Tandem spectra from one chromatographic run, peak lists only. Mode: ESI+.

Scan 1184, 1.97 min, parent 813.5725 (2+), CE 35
++++, > 50 % at m/z 173.4567, 177.1115.
+++, 15–50 % at m/z 173.4658, 221.1378, 341.3408, 385.3661, 806.0588, 815.0729, 1093.6666, 1213.8739, 1345.9537, 1389.9819.
++, 4–15 % at m/z 149.4984, 166.5260, 178.1150, 185.1708, 199.1241, 208.6563, 245.5536, 272.3016, 1137.6982, 1269.7714.

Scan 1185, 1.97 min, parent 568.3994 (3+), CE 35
++++, > 50 % at m/z 177.1115, 221.1377.
+++, 15–50 % at m/z 173.4550, 173.4649, 199.1244, 229.6505, 283.1748, 313.3091, 327.2012, 357.3361, 551.4498.
++, 4–15 % at m/z 155.0981, 221.6399, 239.1485, 309.1899, 591.3583, 652.4077, 679.4142, 767.4598, 828.5110, 876.6615, 1065.0928.

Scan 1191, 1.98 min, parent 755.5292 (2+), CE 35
++++, > 50 % at m/z 133.0853, 173.4594.
+++, 15–50 % at m/z 177.1116, 221.1373, 313.3087, 747.5193, 755.5286.
++, 4–15 % at m/z 131.0696, 207.6381, 243.1497, 260.8663, 269.2832, 357.3365, 493.6518, 747.0157, 850.7112, 1096.7856, 1136.6876, 1228.8624, 1272.9060, 1361.9534, 1377.4902.

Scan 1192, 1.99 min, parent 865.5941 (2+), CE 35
++++, > 50 % at m/z 865.6061.
+++, 15–50 % at m/z 173.4601, 177.1115, 221.1376, 265.1642.
++, 4–15 % at m/z 177.1034, 191.5130, 193.5537, 207.6384, 230.4787, 253.7049, 313.3087, 315.2004, 397.2429, 439.0581, 848.5984, 857.0734, 917.4288, 1180.7205, 1272.9023, 1448.9989, 1623.7865.

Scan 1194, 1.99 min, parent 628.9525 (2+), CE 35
++++, > 50 % at m/z 133.0854.
+++, 15–50 % at m/z 177.1114, 221.1375.
++, 4–15 % at m/z 117.0906, 124.0803, 131.0695, 147.3558, 173.4637, 199.1246, 219.1221, 221.6388, 265.1642, 283.1743, 327.2004, 341.3405, 385.3684, 537.4521, 620.9572, 696.4343, 740.4668, 916.5579, 1212.8789.

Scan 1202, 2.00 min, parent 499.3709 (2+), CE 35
++++, > 50 % at m/z 133.0854, 173.4631.
+++, 15–50 % at m/z 104.0499, 105.0696, 141.4410, 143.8344, 150.2672, 150.6636, 173.4539, 193.1143, 232.5455, 236.6697, 318.4837, 393.6512, 396.3768, 547.3267, 580.9954, 608.3890, 749.6901, 815.5095.
++, 4–15 % at m/z 108.6527.

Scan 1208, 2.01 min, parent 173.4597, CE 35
++++, > 50 % at m/z 73.6472, 173.4590.
+++, 15–50 % at m/z 54.7564, 59.4143, 71.2145, 93.4119, 116.0686, 138.9444, 150.5819, 152.6361.

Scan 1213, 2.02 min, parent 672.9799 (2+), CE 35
++++, > 50 % at m/z 133.0853, 177.1113.
+++, 15–50 % at m/z 147.3618, 173.4575, 221.1374, 1300.9177.
++, 4–15 % at m/z 131.0697, 134.0885, 147.3401, 147.3508, 173.4652, 184.4882, 199.1240, 280.3523, 283.1736, 336.9861, 341.3418, 412.0220, 435.8228, 680.2148, 767.4599, 953.4893.

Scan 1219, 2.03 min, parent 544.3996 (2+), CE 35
++++, > 50 % at m/z 133.0853, 147.3406, 147.3504, 147.3609, 173.4604.
+++, 15–50 % at m/z 105.0695, 110.0669, 121.3501, 133.1548, 140.0731, 143.1041, 147.3122, 147.3297, 147.3710, 147.3815, 172.1490, 177.1110, 280.1906, 292.6750, 382.3970, 495.9277, 918.3785.

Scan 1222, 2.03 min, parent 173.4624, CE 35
++++, > 50 % at m/z 52.7983, 53.4381, 57.6333, 68.4558, 72.5389, 72.5555, 92.6156, 109.7263, 126.0494, 167.4193.

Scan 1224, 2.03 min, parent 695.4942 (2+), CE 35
++++, > 50 % at m/z 133.0853, 173.4559.
+++, 15–50 % at m/z 173.4655, 177.1114, 221.1380, 1344.9449.
++, 4–15 % at m/z 139.4566, 141.5367, 159.1730, 256.4560, 309.1899, 321.4956, 324.1600, 341.3410, 353.2141, 395.2811, 397.2429, 470.0636, 479.2216, 766.4753, 1141.1837, 1361.6052.

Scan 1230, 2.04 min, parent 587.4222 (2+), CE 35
++++, > 50 % at m/z 133.0853, 173.4584.
+++, 15–50 % at m/z 177.1111, 199.1239, 243.1512, 285.2777, 355.9463, 579.4101, 778.3705.
++, 4–15 % at m/z 108.3576, 117.0904, 129.1722, 134.0887, 216.9760, 224.0897, 245.3156, 371.5809, 399.5862, 484.3828, 498.7379, 774.9658, 928.5834.

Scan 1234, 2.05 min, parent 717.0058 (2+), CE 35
++++, > 50 % at m/z 133.0852, 173.4569, 177.1114.
+++, 15–50 % at m/z 173.4660, 221.1373, 1004.6136, 1124.8142, 1388.9725.
++, 4–15 % at m/z 128.7527, 130.3117, 162.8975, 199.1248, 311.1862, 341.3418, 351.9390, 400.7260, 517.8743, 785.4797, 1036.7793.

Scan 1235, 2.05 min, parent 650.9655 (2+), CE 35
++++, > 50 % at m/z 133.0854, 173.4574.
+++, 15–50 % at m/z 117.0906, 177.1115, 221.1375.
++, 4–15 % at m/z 146.0930, 155.4221, 171.9331, 178.5289, 178.8251, 184.7273, 189.3721, 199.1244, 307.6816, 333.2224, 416.4897, 432.8767, 508.3785, 550.8640, 678.7687, 1036.7592, 1111.2173.

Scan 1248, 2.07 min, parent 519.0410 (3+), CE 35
++++, > 50 % at m/z 133.0854, 177.1115.
+++, 15–50 % at m/z 199.1245, 221.1376.
++, 4–15 % at m/z 131.0696, 155.0986, 175.0957, 229.6506, 239.1487, 243.1506, 265.1638, 283.1741, 309.1900, 341.3406, 353.2160, 385.3674, 503.3065, 547.3325, 591.3571, 635.3829, 872.5401, 904.6852.

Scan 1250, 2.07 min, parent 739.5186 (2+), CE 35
++++, > 50 % at m/z 133.0853.
+++, 15–50 % at m/z 147.3588, 177.1113, 199.1239, 221.1376, 377.2298, 1432.9996.
++, 4–15 % at m/z 147.3400, 147.3499, 147.3685, 173.4578, 309.1886, 341.3409, 354.2206, 466.3727, 502.7233, 617.0647, 951.0870, 1113.5338, 1125.8147, 1196.8745, 1437.1840.

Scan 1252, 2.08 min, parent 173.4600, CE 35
++++, > 50 % at m/z 50.0713, 67.0538, 103.9136, 103.9747.

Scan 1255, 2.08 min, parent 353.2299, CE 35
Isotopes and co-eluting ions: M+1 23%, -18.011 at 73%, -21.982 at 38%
++++, > 50 % at m/z 353.2291.
+, ≤ 4 % at m/z 67.0537, 77.9507, 112.9925, 257.1794, 280.7947.

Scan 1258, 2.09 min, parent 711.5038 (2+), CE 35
++++, > 50 % at m/z 133.0854.
+++, 15–50 % at m/z 134.0887, 173.4594, 177.1114, 221.1375, 704.4951, 713.0069, 713.5086.
++, 4–15 % at m/z 131.0699, 135.0897, 161.1165, 178.1149, 221.6391, 222.1414, 313.3089, 357.3352, 358.3396, 704.9957, 963.6033, 1143.8262, 1187.8533, 1231.8806.

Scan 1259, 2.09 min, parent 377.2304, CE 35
++++, > 50 % at m/z 377.2292.
++, 4–15 % at m/z 70.0281, 73.0853, 89.0592, 103.0807, 118.9523, 157.0528, 217.0544, 249.1237, 253.7451, 282.3531, 359.2193.

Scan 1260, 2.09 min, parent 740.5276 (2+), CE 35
++++, > 50 % at m/z 133.0852, 173.4547, 173.4644, 177.1115.
+++, 15–50 % at m/z 128.9535, 159.3540, 190.8490, 214.2086, 240.3788, 254.0649, 261.0164, 373.7519, 378.2613, 521.8831, 681.1686, 740.5347, 812.8401, 1352.9448, 1433.9993.
++, 4–15 % at m/z 136.4907, 156.2308, 156.4564.

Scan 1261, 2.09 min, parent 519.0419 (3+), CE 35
++++, > 50 % at m/z 133.0853.
+++, 15–50 % at m/z 173.4580, 177.1114, 199.1245, 221.1375, 503.3056.
++, 4–15 % at m/z 131.0696, 134.0887, 155.0984, 168.1061, 177.1035, 178.1148, 199.6263, 221.6389, 265.1640, 283.1743, 309.1898, 341.3404, 385.3677, 386.3712, 591.3599, 770.5493.

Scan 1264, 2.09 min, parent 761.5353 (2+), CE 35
++++, > 50 % at m/z 133.0856, 173.4638, 177.1118.
+++, 15–50 % at m/z 173.4543, 221.1376, 1477.0358.
++, 4–15 % at m/z 129.6669, 134.0886, 142.9522, 151.2866, 153.5509, 155.0987, 156.6098, 158.2748, 162.5849, 210.0710, 248.8054, 489.6617, 496.3549, 517.2986, 529.5845.

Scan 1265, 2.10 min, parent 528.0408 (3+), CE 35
++++, > 50 % at m/z 133.0853, 173.4587.
+++, 15–50 % at m/z 177.1115, 221.1376, 384.7360.
++, 4–15 % at m/z 155.0986, 199.1242, 213.7167, 221.6393, 222.1406, 241.7003, 265.1637, 283.1745, 297.3120, 341.3396, 353.2157, 411.3749, 547.3335, 784.4805, 823.2415, 919.2924, 1352.4960.

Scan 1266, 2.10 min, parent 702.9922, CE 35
++++, > 50 % at m/z 89.0599.
+++, 15–50 % at m/z 133.0863, 177.1129.
++, 4–15 % at m/z 87.0441, 97.1015, 108.8954.

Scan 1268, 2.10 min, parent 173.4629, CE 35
++++, > 50 % at m/z 66.0805, 69.1003, 95.9398, 142.0018.

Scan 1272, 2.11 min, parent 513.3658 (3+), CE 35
++++, > 50 % at m/z 133.0853.
+++, 15–50 % at m/z 173.4583, 177.1115, 221.1375.
++, 4–15 % at m/z 131.0696, 143.0312, 186.6971, 199.1245, 243.1503, 249.0767, 283.1735, 295.8854, 309.1906, 384.2350, 396.2041, 503.3067, 504.8723, 635.3813, 648.6366, 724.3549, 788.6093, 915.4975.

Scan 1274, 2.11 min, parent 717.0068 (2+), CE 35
++++, > 50 % at m/z 133.0854, 147.3542, 147.3638.
+++, 15–50 % at m/z 135.0194, 139.6133, 147.3364, 147.3440, 147.3741, 149.0503, 172.9434, 173.4592, 177.1112, 245.0651, 247.0519, 258.2303, 285.8264, 372.8568, 420.5383, 500.5389, 975.8209, 1213.1677.

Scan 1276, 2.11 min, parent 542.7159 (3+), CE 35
++++, > 50 % at m/z 173.4638, 177.1114, 221.1376.
+++, 15–50 % at m/z 155.0985, 173.4541, 199.1244, 239.1479, 243.1508, 265.1639, 283.1746, 341.3407, 635.3832.
++, 4–15 % at m/z 184.2570, 206.9495, 301.3644, 309.1902, 327.2007, 347.1365, 353.2156, 443.6421, 671.4878, 723.4367.

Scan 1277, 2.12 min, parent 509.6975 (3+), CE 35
++++, > 50 % at m/z 133.0853, 173.4569, 177.1114.
+++, 15–50 % at m/z 199.1244, 221.1378.
++, 4–15 % at m/z 131.0699, 134.0888, 173.4661, 197.9897, 243.1515, 251.9468, 276.9830, 309.3195, 335.8578, 346.2697, 357.3351, 467.7875, 474.8893, 574.7472, 732.6870, 837.7637, 1147.0433.

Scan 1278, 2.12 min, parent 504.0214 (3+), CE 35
++++, > 50 % at m/z 133.0853, 173.4621.
+++, 15–50 % at m/z 138.0587, 146.4030, 177.1113, 213.5583, 221.1375, 233.2475, 246.8252, 250.9179, 260.7242, 357.4937, 375.1718, 414.4041, 665.0640, 719.2767, 894.2311, 1432.2292.
++, 4–15 % at m/z 142.9201, 150.5625.

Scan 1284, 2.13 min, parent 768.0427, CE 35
++++, > 50 % at m/z 89.0593, 133.0851, 159.1131, 209.1471, 246.8063, 352.7511, 388.0788.
+++, 15–50 % at m/z 87.0437.

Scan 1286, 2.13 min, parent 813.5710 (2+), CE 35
++++, > 50 % at m/z 815.5757, 816.0688.
+++, 15–50 % at m/z 147.3498, 147.3591, 173.4625, 177.1115, 221.1379, 807.0631, 816.6349, 1053.5975, 1097.6309, 1229.6995, 1261.8740, 1305.8895, 1348.9652, 1349.9066, 1392.9850, 1393.9600.
++, 4–15 % at m/z 309.1910, 807.5464, 816.5485, 1273.7319.

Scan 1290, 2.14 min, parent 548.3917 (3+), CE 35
++++, > 50 % at m/z 177.1116, 221.1377.
+++, 15–50 % at m/z 178.1149, 199.1246, 199.6266, 221.6394, 243.1507, 341.3410.
++, 4–15 % at m/z 155.0985, 175.0960, 222.1410, 229.6510, 243.6524, 265.1637, 283.1742, 309.1897, 353.2161, 385.3674, 592.3628, 635.3839, 636.3888, 814.5712.

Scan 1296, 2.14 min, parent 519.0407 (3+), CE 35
++++, > 50 % at m/z 133.0852, 173.4570, 177.1114.
+++, 15–50 % at m/z 155.0985, 221.1374.
++, 4–15 % at m/z 138.0952, 147.9566, 172.7850, 173.4661, 199.1248, 225.3918, 265.1641, 655.2320, 717.6125, 857.9135, 1376.1396.

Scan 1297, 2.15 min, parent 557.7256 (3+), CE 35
++++, > 50 % at m/z 173.4572, 177.1114.
+++, 15–50 % at m/z 199.1244, 221.1374, 283.1735.
++, 4–15 % at m/z 170.9066, 178.0420, 229.6517, 273.1591, 313.3094, 341.3408, 548.8992, 635.3804, 652.4083, 679.4145, 696.4354, 784.4865, 876.6484, 922.2411, 1105.0265, 1154.9414, 1236.2440.

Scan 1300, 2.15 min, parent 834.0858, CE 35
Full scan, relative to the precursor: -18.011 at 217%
++++, > 50 % at m/z 89.0593, 133.0853, 314.3385, 400.4828, 438.1019, 481.5001, 519.8803.
+++, 15–50 % at m/z 117.9167.

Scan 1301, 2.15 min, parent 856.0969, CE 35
++++, > 50 % at m/z 114.8520, 133.0850, 169.8799, 181.9409, 192.9556, 376.7884, 412.0850, 441.0259, 504.9923, 552.5171, 815.2315.
+++, 15–50 % at m/z 99.0762, 109.9557.

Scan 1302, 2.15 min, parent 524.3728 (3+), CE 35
++++, > 50 % at m/z 133.0852, 173.4552, 177.1113.
+++, 15–50 % at m/z 165.2584, 173.4644, 221.1358, 284.7701, 301.5943, 304.3753, 346.7262, 549.0356, 681.4145, 933.4865, 1111.1940, 1404.4363, 1450.8127, 1564.3483.
++, 4–15 % at m/z 154.4472.

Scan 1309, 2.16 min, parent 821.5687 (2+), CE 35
++++, > 50 % at m/z 173.4597, 177.1112.
+++, 15–50 % at m/z 140.6430, 158.6792, 161.4900, 172.3925, 179.4235, 181.5364, 181.8302, 183.6049, 193.8969, 221.1378, 256.8207, 357.3348, 407.8165, 571.5443, 814.0547, 823.0750, 824.6504.

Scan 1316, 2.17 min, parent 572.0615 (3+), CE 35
++++, > 50 % at m/z 173.4633, 177.1115.
+++, 15–50 % at m/z 171.0398, 172.9249, 173.4538, 184.8746, 191.7197, 210.4082, 221.1378, 231.9853, 265.1632, 286.3741, 309.1891, 449.3822, 537.4227, 598.1282, 679.4048, 770.0418, 993.7546, 1471.2961.
++, 4–15 % at m/z 161.1171, 184.4033.

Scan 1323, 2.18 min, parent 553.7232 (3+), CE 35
++++, > 50 % at m/z 173.4567, 177.1112.
+++, 15–50 % at m/z 149.0476, 167.5493, 197.1175, 200.8853, 222.1409, 225.9346, 251.6647, 278.6388, 288.3846, 311.2946, 347.9325, 412.4352, 421.2882, 477.2586, 679.4191, 741.3867.

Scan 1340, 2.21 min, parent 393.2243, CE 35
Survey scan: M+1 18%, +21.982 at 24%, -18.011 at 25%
++++, > 50 % at m/z 393.2260.
+, ≤ 4 % at m/z 71.9365, 75.0292, 89.9058, 161.1404, 163.0220, 197.7923, 338.0854, 375.2132.

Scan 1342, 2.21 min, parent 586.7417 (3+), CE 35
++++, > 50 % at m/z 147.3452, 147.3547, 147.3633, 161.5235, 173.4625, 177.1114, 580.4672.
+++, 15–50 % at m/z 142.9319, 146.5282, 147.3735, 147.3811, 180.4483, 224.8308, 264.1383, 265.2769, 283.1731, 446.2529, 529.7722, 627.8842, 1351.9021.

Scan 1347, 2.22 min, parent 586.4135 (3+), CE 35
++++, > 50 % at m/z 173.4601.
+++, 15–50 % at m/z 177.1122, 182.3861, 247.5306, 253.8842, 306.3614, 319.6643, 609.1550, 1160.2428.
++, 4–15 % at m/z 145.2937, 145.5353, 172.9178.

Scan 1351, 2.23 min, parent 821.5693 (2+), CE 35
++++, > 50 % at m/z 173.4631.
+++, 15–50 % at m/z 173.4530, 177.1114.
++, 4–15 % at m/z 140.3767, 143.3319, 161.8147, 181.5558, 183.2870, 193.3239, 209.1808, 285.9575, 328.7751, 469.9815, 1043.5568, 1314.7990, 1361.9677.

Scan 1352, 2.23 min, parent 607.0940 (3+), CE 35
++++, > 50 % at m/z 173.4604.
++, 4–15 % at m/z 150.6577, 160.9871, 163.0278, 163.7036, 177.1114, 221.1381, 226.4148, 231.6875, 328.9978, 396.3812, 416.2458, 584.5298, 783.8519, 852.0482, 1779.5590.

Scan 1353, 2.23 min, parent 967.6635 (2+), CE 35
++++, > 50 % at m/z 173.4591, 967.6606.
+++, 15–50 % at m/z 177.1115, 341.3404, 637.3497, 959.1469.
++, 4–15 % at m/z 210.5690, 221.1375, 250.4103, 320.0694, 340.5451, 353.2148, 400.2179, 456.5064, 493.8835, 868.7295, 959.6477, 1170.2871, 1268.7852, 1392.5334, 1920.6505.

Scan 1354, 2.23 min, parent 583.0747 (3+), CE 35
++++, > 50 % at m/z 177.1115.
+++, 15–50 % at m/z 155.0984, 178.1151, 199.1244, 221.1375, 221.6398, 265.1638, 283.1741, 313.3092.
++, 4–15 % at m/z 147.3569, 173.4588, 175.0959, 222.1413, 229.6503, 243.1498, 309.1904, 311.2942, 314.3122, 354.2196, 371.2269, 397.2412, 800.5562.

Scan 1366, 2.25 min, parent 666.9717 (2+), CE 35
++++, > 50 % at m/z 133.0854.
+++, 15–50 % at m/z 177.1116, 221.1375, 337.1777.
++, 4–15 % at m/z 131.5467, 147.3385, 147.3493, 147.3588, 147.3697, 155.0977, 173.4561, 173.4630, 178.1139, 212.5114, 265.4136, 283.1727, 341.3425, 448.7694, 502.6586, 502.8642, 658.9648, 1036.7678.

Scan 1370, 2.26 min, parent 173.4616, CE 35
++++, > 50 % at m/z 55.0539, 67.0539, 139.9957.
+++, 15–50 % at m/z 77.9805.

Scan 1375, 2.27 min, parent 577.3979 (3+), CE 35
++++, > 50 % at m/z 173.4622.
+++, 15–50 % at m/z 173.4529, 177.1115.
++, 4–15 % at m/z 143.2451, 149.2434, 160.3471, 178.0670, 190.4873, 387.9113, 478.0440, 489.0472, 707.8064, 814.2721, 816.9719, 1642.3058.

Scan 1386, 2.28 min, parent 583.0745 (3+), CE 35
++++, > 50 % at m/z 173.4594, 177.1114, 221.1374.
+++, 15–50 % at m/z 199.1247, 243.1505, 313.3102, 353.2172.
++, 4–15 % at m/z 146.0930, 175.0965, 199.6271, 229.6512, 248.6579, 283.1746, 309.1893, 327.2006, 357.3355, 373.3031, 464.1821, 517.7441, 652.4141, 723.4339, 755.5284.

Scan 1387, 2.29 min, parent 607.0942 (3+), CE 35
++++, > 50 % at m/z 173.4564, 173.4653, 177.1115.
+++, 15–50 % at m/z 175.0960, 199.1247, 221.1376, 635.3878.
++, 4–15 % at m/z 155.0984, 199.6261, 229.6507, 251.6651, 265.1637, 283.1743, 327.2002, 341.3417, 385.3652, 784.4863, 811.4913, 828.5123, 1081.7830, 1102.0231, 1419.0690.

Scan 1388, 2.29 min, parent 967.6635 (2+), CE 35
++++, > 50 % at m/z 177.1112, 967.6597.
+++, 15–50 % at m/z 173.4566, 175.0955, 221.1373, 341.3406, 353.2164, 959.6475.
++, 4–15 % at m/z 173.4657, 199.1246, 265.1630, 283.1740, 309.1900, 385.3671, 959.1450, 1269.7715, 1356.8221, 1522.0608, 1566.0736, 1610.1160, 1697.1564, 1742.1804.

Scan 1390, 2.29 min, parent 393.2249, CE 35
++++, > 50 % at m/z 393.2240.
++, 4–15 % at m/z 64.0506, 71.9483, 101.8759, 105.0645, 114.8535, 122.0078, 312.0699, 375.2148.

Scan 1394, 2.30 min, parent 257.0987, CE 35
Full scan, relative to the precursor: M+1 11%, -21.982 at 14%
++++, > 50 % at m/z 257.0988.
++, 4–15 % at m/z 71.9179, 72.9474, 75.0700, 86.0658, 95.9503, 108.0459, 151.8459, 179.8708, 209.8745.

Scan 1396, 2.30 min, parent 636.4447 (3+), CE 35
++++, > 50 % at m/z 177.1114, 221.1377.
+++, 15–50 % at m/z 178.1146, 199.1246, 243.1502, 265.1637, 283.1738, 341.3396, 353.2163, 385.3667, 503.3134, 628.9521, 629.4548, 637.9644, 784.4893, 828.5125, 1037.7670.
++, 4–15 % at m/z 173.4570, 309.1901, 494.3011, 629.9564, 1038.7819.

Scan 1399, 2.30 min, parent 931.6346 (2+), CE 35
++++, > 50 % at m/z 931.6307.
+++, 15–50 % at m/z 173.4642, 177.1113, 221.1375.
++, 4–15 % at m/z 173.4523, 199.1239, 219.1221, 229.6508, 313.3093, 353.2162, 357.3355, 397.2425, 923.1165, 923.6208, 1092.6606, 1180.7261, 1224.7457, 1360.9498, 1448.9995, 1493.0232, 1537.0553, 1581.0743.

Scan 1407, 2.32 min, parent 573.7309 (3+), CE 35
++++, > 50 % at m/z 173.4620, 177.1115.
+++, 15–50 % at m/z 161.5472, 173.4551, 178.9497, 182.3516, 185.6124, 225.2514, 240.7207, 266.9912, 313.5557, 334.7398, 373.4905, 376.6538, 417.3676, 755.0188.

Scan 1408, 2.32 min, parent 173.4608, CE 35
++++, > 50 % at m/z 64.7859, 81.5988, 120.7269, 126.7329, 147.3405, 147.3503, 147.3604, 147.3705, 147.3802, 147.3886, 161.0396, 161.5850, 173.4625.
+++, 15–50 % at m/z 51.0719, 75.0175, 90.2093.

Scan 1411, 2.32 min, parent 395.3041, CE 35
++++, > 50 % at m/z 72.8767, 96.0385, 164.8750, 168.8638, 230.2332, 312.3526, 317.8140, 352.1194, 377.3510, 378.7869.

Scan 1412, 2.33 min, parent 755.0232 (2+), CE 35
++++, > 50 % at m/z 173.4604.
+++, 15–50 % at m/z 133.0852, 755.0218.
++, 4–15 % at m/z 130.3573, 146.7436, 152.4209, 156.3262, 169.3700, 190.1999, 191.2770, 213.4370, 252.1468, 385.3663, 400.6326, 411.3932, 506.3478.

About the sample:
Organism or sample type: Homo sapiens
Instrument: Obitrap ID-X Tribrid
Sample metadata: decomposition stage: Fresh; material: tibial bone; time: 2-10 days (fresh, pre-placement); clinical group: deceased body donor; method: HILIC, positive ESI, metabolomics
Dataset: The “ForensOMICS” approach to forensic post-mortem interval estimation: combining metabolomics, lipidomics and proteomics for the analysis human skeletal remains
